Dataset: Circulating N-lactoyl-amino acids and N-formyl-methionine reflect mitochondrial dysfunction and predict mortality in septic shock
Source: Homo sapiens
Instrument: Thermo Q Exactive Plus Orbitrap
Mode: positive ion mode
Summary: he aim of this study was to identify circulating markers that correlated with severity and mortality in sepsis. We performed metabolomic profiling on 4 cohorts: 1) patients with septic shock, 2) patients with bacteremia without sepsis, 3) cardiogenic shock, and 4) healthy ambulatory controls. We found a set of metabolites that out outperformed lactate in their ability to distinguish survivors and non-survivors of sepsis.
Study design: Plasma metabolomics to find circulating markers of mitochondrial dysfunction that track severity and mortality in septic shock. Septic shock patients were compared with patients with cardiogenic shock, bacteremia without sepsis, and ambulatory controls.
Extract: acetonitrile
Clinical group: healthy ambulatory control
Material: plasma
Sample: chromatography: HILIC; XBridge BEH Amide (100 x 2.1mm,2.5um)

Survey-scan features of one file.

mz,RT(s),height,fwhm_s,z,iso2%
302.070,366,1.7e6,6,-,-
160.133,367,8.5e6,6,1,-
182.115,367,1.8e6,6,-,-
264.118,367,1.8e6,6,-,-
146.019,370,1.4e7,36,1,-
105.996,370,9.2e6,24,-,-
562.930,370,4.8e6,23,1,-
414.955,370,3.0e6,30,-,-
269.013,370,2.6e6,8,-,-
767.938,370,1.7e6,22,-,-
104.989,371,3.0e6,13,-,-
186.988,372,1.9e6,7,-,-
268.999,373,5.3e8,34,-,-
351.001,373,1.6e8,33,1,2
433.005,373,1.3e8,13,1,3
515.008,373,7.9e7,9,1,-
292.960,373,6.6e7,34,1,-
597.010,373,4.4e7,9,1,4
374.963,373,3.8e7,34,1,2
538.969,373,3.5e7,13,1,-
456.966,373,2.9e7,32,1,2
620.972,373,2.3e7,10,1,-
702.975,373,1.7e7,9,1,3
761.017,373,1.5e7,9,-,-
526.988,373,1.2e7,8,1,-
784.978,373,1.1e7,9,1,-
567.990,373,1.0e7,9,1,-
579.970,373,6.8e6,10,1,-
608.991,373,6.2e6,9,1,-
644.933,373,6.0e6,23,1,-
866.981,373,5.9e6,9,1,-
649.993,373,5.1e6,9,1,-
661.973,373,5.0e6,9,-,-
690.994,373,4.3e6,8,1,-
516.987,373,4.1e6,33,1,-
104.996,373,3.3e6,34,-,-
632.952,373,3.2e6,23,-,-
948.984,373,3.0e6,9,1,-
731.996,373,3.0e6,7,1,-
104.997,373,2.8e6,7,-,-
714.955,373,2.8e6,13,-,-
254.983,373,2.7e6,34,-,-
472.997,373,2.5e6,33,-,-
540.948,373,2.3e6,24,-,-
890.942,373,2.3e6,10,-,-
468.946,373,2.3e6,22,-,-
813.999,373,2.3e6,7,1,-
685.934,373,2.1e6,13,-,-
390.994,373,2.1e6,34,-,-
796.959,373,1.9e6,9,1,-
650.494,373,1.6e6,8,2,-
662.475,373,1.5e6,9,-,-
621.473,373,1.5e6,10,-,-
703.476,373,1.4e6,9,-,-
704.953,373,1.3e6,14,-,-
691.496,373,1.3e6,8,2,-
226.988,374,6.4e7,34,1,1
679.014,374,2.5e7,9,1,5
105.996,374,9.3e6,7,-,-
843.020,374,8.7e6,9,-,-
497.967,374,6.7e6,9,1,-
271.003,374,6.1e6,34,-,-
726.936,374,4.8e6,23,1,-
496.958,374,3.9e6,23,-,-
925.023,374,3.8e6,9,1,9
509.948,374,3.7e6,23,-,-
550.949,374,3.6e6,22,1,-
808.939,374,3.3e6,22,1,-
591.951,374,3.3e6,22,1,-
743.976,374,3.3e6,8,1,-
673.954,374,3.0e6,22,1,-
485.986,374,2.8e6,8,-,-
755.957,374,2.6e6,10,-,-
527.490,374,2.5e6,8,2,-
568.491,374,2.3e6,9,2,-
578.961,374,2.2e6,24,-,-
104.989,374,2.2e6,8,-,-
772.997,374,2.2e6,9,2,-
539.470,374,2.0e6,9,-,-
837.960,374,1.9e6,9,-,-
609.493,374,1.8e6,9,2,-
187.005,374,1.8e6,8,-,-
825.980,374,1.7e6,8,2,-
521.928,374,1.7e6,21,-,-
498.469,374,1.6e6,9,2,-
878.961,374,1.5e6,9,-,-
580.472,374,1.4e6,22,2,-
849.940,374,1.3e6,17,-,-
855.001,374,1.3e6,7,2,-
720.015,374,1.2e6,6,2,-
332.952,375,6.3e6,24,1,-
480.927,375,5.4e6,22,1,-
144.985,375,4.8e6,9,-,-
398.924,375,4.0e6,24,1,-
622.951,375,2.3e6,23,1,-
458.945,375,2.2e6,24,-,-
128.954,377,1.4e8,11,-,-
250.949,377,1.3e7,25,-,-
316.921,377,4.2e6,23,-,-
210.957,377,3.8e6,24,-,-
